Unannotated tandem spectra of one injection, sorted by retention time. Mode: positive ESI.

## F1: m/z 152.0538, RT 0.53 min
89.0596 166
93.0595 94
110.0266 91
118.9830 94
123.0546 64
124.0745 78
124.9636 64
128.0103 91
129.0223 123
133.0836 59
135.0305 99
136.0123 185
136.0412 56
136.0607 99
137.0175 80
149.0230 78
152.0563 999

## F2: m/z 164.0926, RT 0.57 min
83.0507 43
100.0732 74
103.0516 45
113.0236 66
119.9519 52
120.0490 35
120.0768 36
123.0418 48
136.0723 36
139.0254 66
147.0524 80
148.0274 90
164.0917 999

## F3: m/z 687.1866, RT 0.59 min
130.0893 114
153.0512 75
187.0085 70
189.0393 999
207.0486 379
233.0930 120
248.0398 78
268.0901 67
284.0224 83
289.0478 89
297.0957 103
304.0175 95
324.1280 70
343.0693 75
355.0851 473
356.0905 164
361.1924 72
368.1227 67
369.2138 81
375.1826 75
375.9664 64
377.1677 81
383.0538 75
411.0503 75
443.1512 81
455.0812 78
463.0496 86
469.1223 89
483.0340 67
495.1166 81
522.0883 81
569.1624 70
605.1786 81
623.0731 103
631.0546 86
649.2135 72

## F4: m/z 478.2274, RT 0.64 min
118.0870 73
120.0814 763
125.0065 75
129.1042 64
166.0849 999
168.0593 77
173.0735 70
175.0296 79
191.0947 73
230.1201 73
248.1875 79
257.0300 70
259.1096 73
260.0550 102
273.0349 82
277.1252 336
278.1312 107
279.1194 79
282.0238 66
295.1528 118
314.1310 68
329.1834 68
332.1242 77
339.1741 82
340.0045 73
360.1442 75
361.0797 73
375.2338 77
380.1192 68
433.1241 73
440.1242 68
460.1854 70
475.2357 66
476.1488 89
476.1883 111
476.2218 188

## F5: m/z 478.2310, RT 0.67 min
120.0802 618
121.0827 62
127.0404 41
133.8750 40
155.0662 36
159.0747 48
166.0860 999
167.0900 74
175.1499 42
184.0762 36
189.0514 58
199.0794 39
208.0372 37
220.0682 39
226.1035 64
232.1147 37
237.1327 41
258.1027 58
259.1158 78
277.1269 217
295.1608 41
312.1650 42
313.1075 39
315.0711 42
332.0967 48
339.0954 42
344.0915 41
346.1136 37
372.2057 37
392.1905 49
435.0868 60
442.5021 39
450.2712 56
463.2201 46
475.1933 41
476.2325 97

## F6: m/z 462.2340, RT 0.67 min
83.0484 58
86.0953 50
113.0636 65
120.0807 428
121.0850 202
143.0679 97
144.0661 47
148.0755 47
155.0678 50
158.1167 47
166.0862 999
167.0635 67
167.0893 50
169.0209 56
173.1290 56
177.0847 58
181.0597 77
183.1121 65
187.1105 56
197.0979 47
220.0139 60
223.1190 69
246.1435 49
254.1576 69
260.0798 49
292.0663 47
302.9979 49
305.9961 50
357.1739 58
394.4508 67
417.1742 47
419.1596 56
442.2414 75
443.1742 65
460.2065 84
460.2553 50

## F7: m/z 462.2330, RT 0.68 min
113.0626 63
120.0808 804
142.0858 65
143.0737 102
150.0877 53
152.0660 65
154.0761 59
155.9840 55
161.0952 68
166.0842 999
167.0873 121
187.1096 78
199.0853 57
199.1059 78
205.1018 55
212.1296 59
240.0006 55
241.1331 51
242.1751 72
249.0861 53
252.0804 88
255.0572 51
256.1138 51
262.0427 61
264.0485 49
267.1206 53
281.1568 63
290.1347 68
315.1712 65
317.1060 53
347.1172 59
359.1225 51
361.0744 53
372.1546 59
379.1677 55
406.1319 70

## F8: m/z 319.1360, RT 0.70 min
86.0943 40
107.0480 29
120.0818 70
122.0676 32
123.0906 46
139.0499 29
143.1200 48
147.0242 31
157.1388 48
158.1043 32
162.0228 30
166.0861 174
167.0914 70
171.1203 36
171.1480 55
172.0805 34
174.0792 30
189.0056 29
199.1441 143
201.1308 34
203.1030 49
214.1004 41
221.0483 51
224.0382 40
232.0758 30
243.9451 32
245.0181 36
247.1340 66
257.1378 31
276.1007 34
283.1313 31
289.0613 38
290.0552 34
301.1147 43
317.1610 49
319.1360 999

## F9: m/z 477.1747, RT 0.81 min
128.0003 74
132.1021 56
166.0602 52
179.1064 52
182.0823 52
184.1042 57
194.1156 52
200.0577 46
203.1473 54
210.0383 44
212.0634 62
218.0710 159
220.1135 119
228.0371 49
230.0783 62
231.0768 62
236.0769 106
238.0684 47
258.0703 203
259.0784 52
260.1571 67
276.0728 489
277.0653 46
288.0536 47
294.0823 157
298.0786 56
309.1060 51
311.1713 57
319.1422 65
339.1982 54
347.1130 49
393.6590 57
432.1822 56
459.1850 88
474.2851 49
477.1746 999

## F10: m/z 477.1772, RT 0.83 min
158.1043 55
164.0233 85
168.1394 45
173.0510 46
179.9756 45
183.9971 49
200.0555 60
201.1207 45
204.0586 48
205.1080 58
219.1232 57
220.1201 121
233.1463 55
234.1365 82
236.0860 64
238.0971 46
242.1005 139
256.0871 72
258.0712 243
258.1199 67
259.0757 93
259.1299 69
276.0770 469
277.0811 124
293.0358 58
294.0865 207
319.0628 60
319.1403 46
389.0735 52
389.1381 55
429.1575 58
459.1534 78
474.1953 52
475.1632 61
475.2081 67
477.1734 999

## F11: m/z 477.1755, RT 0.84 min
112.0340 53
120.0669 62
128.0035 55
130.0443 57
137.9841 86
184.0469 57
218.0673 137
220.1228 70
229.1212 60
234.0900 55
235.0824 59
236.0875 49
238.0697 59
242.0993 229
243.1015 91
246.0676 73
255.1331 49
256.0762 49
258.0672 350
258.1220 59
261.1481 53
274.1202 53
276.0775 779
277.0851 53
294.0845 174
295.0500 57
297.1548 70
315.1432 51
326.0436 75
343.1645 75
409.1707 55
415.4316 51
458.1649 59
459.1534 117
459.1945 77
477.1739 999

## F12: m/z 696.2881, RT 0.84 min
128.0034 66
190.0684 33
218.0686 55
218.1134 27
220.1170 60
230.7773 26
237.0280 27
242.1086 32
243.1022 26
258.0649 91
259.0555 27
265.0775 34
276.0712 103
277.0851 65
278.0666 25
294.0875 102
345.7798 35
349.1093 26
367.0289 26
411.1502 27
443.1881 25
446.1136 35
473.1358 25
476.1718 53
477.1745 999
478.0302 31
478.1899 136
479.1248 27
479.2045 67
481.1654 30
498.1298 28
500.1518 27
534.1637 34
648.0644 27
657.2906 67
693.2634 38

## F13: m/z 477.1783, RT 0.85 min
98.9386 65
128.0031 69
144.1007 67
155.0771 55
172.0750 59
181.0592 55
189.1212 97
190.0037 75
200.0514 81
204.0813 63
210.0487 55
218.0718 130
228.0591 87
230.0773 69
233.1221 77
236.0750 93
242.0870 91
242.0995 104
243.1057 93
246.0624 73
255.0989 53
258.0798 102
259.0884 55
259.1191 83
275.0970 59
275.9303 59
276.0753 999
294.0891 337
381.1781 61
388.1129 57
429.1362 55
430.1072 67
459.1628 83
474.2098 59
475.2077 69
477.1779 916

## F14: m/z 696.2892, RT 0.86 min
138.9384 36
184.0045 33
189.0408 30
198.1230 31
201.7800 56
202.1147 44
218.0308 42
220.1197 43
243.0882 36
258.0649 134
259.0780 40
276.0762 355
277.0798 56
279.1621 40
294.0856 115
308.0868 36
317.1296 34
350.1655 36
353.1149 40
367.0292 34
375.0800 36
384.1795 37
400.1768 31
412.1550 39
448.1491 33
459.1597 65
460.9764 32
475.1059 45
476.1230 43
477.1751 999
478.1016 42
478.1785 215
479.1821 113
482.1262 31
539.7418 31
560.8077 39

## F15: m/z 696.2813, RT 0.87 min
84.0847 63
112.0375 53
141.9935 42
178.0879 58
189.0860 59
200.0602 65
220.1153 48
226.0137 49
244.0939 54
258.0364 51
258.0604 95
264.0894 59
276.0783 328
294.0839 138
295.0982 70
314.9806 46
347.2016 46
360.1412 48
380.1192 48
388.1190 70
406.1619 48
411.1601 66
421.9775 48
427.0721 65
438.2138 54
459.1628 260
460.1853 48
470.0999 68
477.1739 999
478.1724 246
479.1788 82
479.6794 58
585.6856 48
588.4491 44
606.1808 58
693.3038 51

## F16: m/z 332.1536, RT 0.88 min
85.0469 96
118.0728 96
124.0379 81
133.1076 90
146.0583 132
149.0552 108
155.0816 84
157.1350 138
167.0641 90
168.0834 78
184.0748 99
185.0855 141
186.0984 126
197.1250 93
198.0843 114
199.0551 90
215.1433 199
216.0969 93
217.0365 81
217.1011 78
236.0904 78
238.0755 99
246.1071 96
255.1172 120
267.0903 102
270.1147 84
271.1209 364
290.1302 78
295.0627 135
304.0447 153
313.1264 87
314.2032 108
330.0957 184
330.1262 156
330.1610 280
332.1518 999

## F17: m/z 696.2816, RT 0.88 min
185.0006 62
200.0706 65
201.0957 79
202.1044 71
217.0901 67
220.1210 106
228.0546 52
230.0444 77
242.1019 142
258.0697 121
266.9562 62
271.9704 54
276.0349 65
276.0801 245
282.9610 62
294.0858 100
295.0598 73
303.1196 54
315.1232 64
347.0870 56
348.1273 52
358.2037 69
365.1382 60
385.0115 69
400.3574 56
415.1248 54
455.0797 56
459.1693 121
466.0007 54
477.0999 67
477.1742 999
478.1721 281
479.1733 98
481.2161 54
482.1478 69
504.2371 56

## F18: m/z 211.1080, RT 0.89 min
79.0555 33
89.0588 196
96.0461 35
103.0328 24
103.0786 36
110.0575 37
121.0874 21
126.0523 32
133.0189 22
133.0862 76
143.9969 21
145.0761 41
149.0595 42
151.0847 24
152.1009 43
154.0838 30
162.0049 29
163.0956 31
164.0173 25
164.0670 31
166.0828 24
168.9547 31
171.0251 39
174.0038 33
175.0918 23
177.1152 59
191.8286 23
192.0782 25
193.0950 31
194.8951 24
195.1221 999
195.1617 29
196.1054 26
209.0838 32
209.1346 35
211.1089 264

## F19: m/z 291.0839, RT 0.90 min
86.0938 113
87.1019 67
97.0404 59
98.0512 50
125.0705 56
127.0384 56
129.0540 52
130.0790 50
138.0567 65
143.1166 138
145.1177 61
148.0955 56
151.0772 63
154.0828 79
159.0327 56
165.1345 94
171.1082 86
173.1300 140
175.0384 75
178.0330 65
181.1310 113
189.1211 54
194.0806 77
195.1165 52
199.0875 61
203.0941 52
221.1253 69
226.1184 56
244.1135 71
245.0768 117
246.0341 52
246.0745 61
247.0894 79
272.1565 63
289.1776 54
291.0826 999

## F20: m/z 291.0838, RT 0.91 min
97.0754 50
98.1006 71
120.0638 61
122.0627 84
125.1046 52
127.0884 56
128.9893 39
129.1041 45
143.1175 82
147.0802 58
171.1204 63
172.1037 69
173.0754 45
173.1300 102
180.0622 80
188.0875 69
189.0427 54
191.1173 60
196.9842 43
197.0400 50
197.1274 45
198.0615 47
207.0602 43
208.0509 50
212.0563 56
213.0902 65
219.0818 63
226.0655 65
246.0797 52
261.0974 60
265.0665 56
270.0073 60
274.1172 52
289.1280 47
289.1616 45
291.0822 999

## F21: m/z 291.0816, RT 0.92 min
98.0619 70
103.0384 79
114.0664 60
117.0559 63
118.0651 94
128.1087 70
143.1154 118
149.0258 99
151.0273 72
158.0262 67
165.0656 87
173.1281 197
181.1341 137
182.1410 67
192.0429 79
197.1303 84
200.0488 72
210.0778 72
213.0756 72
213.1049 82
215.0393 70
215.0916 75
220.1215 77
221.0667 60
233.0208 70
233.9934 82
245.0748 147
246.0807 87
247.0865 72
258.0395 72
265.0616 132
266.0922 67
272.1283 60
272.1658 123
288.0739 72
291.0801 999

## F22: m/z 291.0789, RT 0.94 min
86.0959 78
91.0559 70
112.0213 59
118.0827 70
119.0718 75
121.0813 70
124.0514 81
142.0395 105
143.1178 62
144.0984 81
155.0891 73
167.0563 70
173.0795 102
173.1333 148
174.1309 59
177.0835 78
181.0647 86
182.0815 73
182.1381 73
192.1042 92
193.0967 78
194.0850 86
198.0857 62
202.0791 67
208.0701 92
214.0655 65
226.0632 116
246.0845 89
253.1280 75
264.1194 75
265.0595 67
272.0628 86
285.0645 62
289.0966 83
289.1888 81
291.0821 999

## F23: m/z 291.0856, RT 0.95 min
82.0640 96
102.0541 66
114.0532 63
125.1094 63
127.0879 126
128.1093 74
143.1175 195
144.1026 82
150.9667 85
156.0723 85
163.1506 60
171.0565 82
173.1304 93
175.0281 60
179.0161 82
190.0699 66
191.1157 66
197.0603 82
198.0603 63
199.0973 71
202.0722 63
210.0426 77
225.1122 63
226.1182 82
227.0441 71
233.1534 82
244.0839 107
244.1455 82
248.1063 104
248.1396 63
249.0577 69
250.1150 63
256.0221 77
272.1193 93
289.1287 110
291.0827 999

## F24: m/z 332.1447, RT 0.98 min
86.1013 89
90.0506 69
101.0706 67
110.0221 67
116.0694 99
120.0644 67
122.0584 76
127.0410 64
129.0998 86
140.1081 86
140.1447 86
152.0746 69
153.0498 86
163.0289 74
166.8915 84
175.0045 74
184.0776 69
185.0833 101
186.0914 113
187.1409 89
198.0907 81
200.1423 96
211.1417 104
227.0508 69
233.1486 74
237.1099 86
242.0332 89
266.0789 96
270.1056 168
271.1225 626
272.1008 72
278.0971 99
280.1452 89
301.0441 74
314.1692 67
332.1468 999

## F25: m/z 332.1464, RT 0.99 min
83.0498 44
85.0274 51
86.0982 40
87.0451 42
112.0458 34
118.0867 42
127.1104 42
129.1013 34
133.0681 42
137.0602 44
166.0630 36
171.0576 48
175.1082 35
178.1243 42
186.0932 40
197.1395 45
198.1302 39
209.0189 52
210.0765 48
211.0883 34
213.0470 38
213.0840 55
214.1099 49
225.1267 64
226.0884 38
241.0306 48
254.1008 35
267.1045 43
271.1268 53
275.0567 36
285.0707 38
295.0800 51
314.1863 64
325.0795 44
330.1071 38
332.1469 999

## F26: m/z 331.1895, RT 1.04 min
84.0814 605
86.0948 557
109.0649 346
145.0767 269
164.0288 327
179.0685 442
184.0806 432
185.0837 500
186.1524 355
193.0818 288
198.0670 259
201.0770 355
207.0487 346
209.0905 336
209.1372 288
212.1602 355
215.1439 865
221.0489 327
227.1026 298
232.0634 298
235.1095 346
243.1148 288
259.1027 259
261.0571 317
263.0533 403
267.0944 298
270.1117 269
271.1249 999
272.1225 307
276.9796 336
286.1511 336
302.0186 288
311.3761 269
323.1773 317
329.0520 548
329.1812 442

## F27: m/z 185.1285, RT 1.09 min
115.9643 105
116.9720 99
122.0585 47
125.1086 227
126.0892 486
127.0854 84
132.1568 105
135.0630 87
135.9460 114
135.9871 90
138.0565 70
140.1409 93
143.9683 111
157.1356 47
162.0055 58
167.0323 84
168.0279 82
168.0669 119
172.0338 82
179.0199 76
181.9420 87
185.1251 999

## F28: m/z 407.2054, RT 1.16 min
84.0796 73
101.0762 100
115.0531 56
129.0624 83
130.0990 56
145.0603 69
152.0689 86
162.0945 59
172.0771 81
179.0295 51
187.1388 78
192.0690 66
193.0467 73
199.1451 51
215.0862 73
218.1199 61
222.0119 100
242.8334 56
270.0519 51
280.1126 83
317.0999 73
329.1873 71
330.9582 71
331.1960 73
340.0401 56
343.2002 93
348.9171 54
357.0638 51
373.1555 78
380.1381 56
388.1383 66
390.2126 64
404.1586 71
404.9216 69
405.0349 64
407.2070 999

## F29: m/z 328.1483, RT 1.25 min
88.1143 113
104.0365 60
124.0522 269
140.0149 69
151.0386 88
152.0732 110
154.9385 69
155.0538 88
163.0616 110
165.0671 75
165.1033 88
180.1135 999
181.0500 103
181.1151 128
187.0048 69
195.0196 113
201.1142 72
220.0600 94
233.0385 81
237.1292 91
250.0179 116
254.0497 66
267.0230 106
285.2815 53
286.0639 72
300.1168 66
326.0343 69
328.1516 200

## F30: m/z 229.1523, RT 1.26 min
86.0966 267
95.0486 37
100.0691 47
113.0593 37
130.0515 34
148.0822 29
158.0424 39
164.0827 61
164.1132 35
170.0582 42
177.0406 31
186.0193 60
186.9539 35
192.0649 43
204.9605 50
207.0160 39
209.0329 37
210.0946 39
210.1232 37
211.0565 82
212.0886 47
229.1548 999

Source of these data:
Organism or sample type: Homo sapiens
Acquired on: maXis impact HD
Sample: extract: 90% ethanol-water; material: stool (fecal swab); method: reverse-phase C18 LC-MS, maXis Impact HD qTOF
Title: American Gut Phase 1 - Metabolomics
